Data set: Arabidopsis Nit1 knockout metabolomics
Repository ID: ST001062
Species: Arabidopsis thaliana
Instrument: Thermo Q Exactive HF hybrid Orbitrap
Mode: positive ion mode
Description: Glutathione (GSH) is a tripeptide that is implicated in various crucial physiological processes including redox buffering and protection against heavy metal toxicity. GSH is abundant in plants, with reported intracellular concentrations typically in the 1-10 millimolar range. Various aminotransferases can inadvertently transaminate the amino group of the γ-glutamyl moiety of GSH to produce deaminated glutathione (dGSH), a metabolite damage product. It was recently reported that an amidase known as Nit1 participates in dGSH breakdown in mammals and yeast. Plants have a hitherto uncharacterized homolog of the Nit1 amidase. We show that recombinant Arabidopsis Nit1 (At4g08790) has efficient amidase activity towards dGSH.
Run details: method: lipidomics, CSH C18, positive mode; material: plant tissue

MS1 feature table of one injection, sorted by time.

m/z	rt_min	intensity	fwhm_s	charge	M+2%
766.383	5.46	8.0e5	3	-	-
754.855	5.46	6.9e5	2	-	-
304.211	5.46	6.5e5	4	-	-
337.274	5.46	4.9e6	3	1	-
593.515	5.46	4.8e6	4	1	17
577.520	5.46	2.7e6	4	1	-
193.145	5.46	1.4e6	3	-	-
193.151	5.46	9.3e5	4	-	-
759.574	5.46	8.3e5	2	-	-
193.396	5.46	6.5e5	3	-	-
800.625	5.47	3.9e6	3	1	11
263.237	5.47	5.7e5	2	-	-
610.541	5.47	4.9e5	2	-	-
756.555	5.48	2.1e6	4	1	-
793.522	5.48	1.2e6	3	1	-
854.591	5.48	1.0e6	5	1	29
611.556	5.48	8.8e5	3	-	-
508.546	5.48	7.0e5	2	-	-
276.199	5.48	4.8e5	3	-	-
131.163	5.48	1.5e6	20	-	-
512.483	5.48	1.1e6	3	1	-
810.593	5.49	4.6e5	3	-	-
436.343	5.50	6.2e5	7	-	-
187.058	5.50	4.6e5	7	-	-
301.141	5.51	1.5e6	7	1	-
214.101	5.51	8.7e5	6	-	-
556.531	5.51	3.3e6	3	1	7
769.693	5.51	5.1e5	4	1	-
366.264	5.52	1.2e6	9	-	-
478.390	5.52	6.3e5	7	1	-
209.081	5.52	6.2e5	5	-	-
325.221	5.52	5.4e5	7	-	-
578.513	5.52	4.7e5	3	-	-
552.433	5.53	2.0e6	4	-	-
885.554	5.53	1.8e6	5	-	-
619.530	5.53	1.1e6	3	-	-
906.515	5.53	4.5e5	3	-	-
594.510	5.54	2.2e6	3	1	-
929.505	5.54	2.0e6	4	1	39
826.641	5.54	8.3e5	2	1	-
